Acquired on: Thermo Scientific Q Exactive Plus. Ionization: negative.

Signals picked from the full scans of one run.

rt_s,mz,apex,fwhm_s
1079,84.991,9.0e5,6
1079,653.511,4.9e5,5
1079,326.982,2.6e5,12
1079,173.978,2.5e5,29
1079,258.995,1.6e5,31
1079,365.993,1.5e5,30
1079,433.980,9.0e4,10
1080,614.500,4.9e5,6
1080,394.970,1.9e5,5
1080,462.957,1.0e5,6
1080,582.510,9.1e4,7
1080,241.966,9.0e4,11
1081,141.924,6.1e5,2
1081,139.945,5.1e5,26
1081,251.922,2.5e5,29
1081,184.935,2.1e5,4
1081,212.937,1.8e5,5
1082,101.981,8.1e5,3
1082,105.960,7.3e5,31
1082,197.963,6.5e5,3
1082,113.926,6.2e5,5
1082,142.929,5.3e5,4
1082,135.895,4.5e5,3
1082,135.971,4.1e5,4
1082,312.836,4.1e5,2
1082,168.987,4.0e5,3
1082,212.911,3.6e5,3
1082,157.901,3.5e5,4
1082,117.919,3.3e5,5
1082,146.922,3.3e5,4
1082,93.009,3.1e5,3
1082,98.949,2.7e5,3
1082,132.923,2.6e5,4
1082,132.900,2.5e5,3
1082,110.976,2.2e5,2
1082,280.898,2.0e5,3
1082,125.929,1.8e5,2
1082,372.949,1.8e5,3
1082,109.934,1.8e5,3
1082,304.962,1.6e5,2
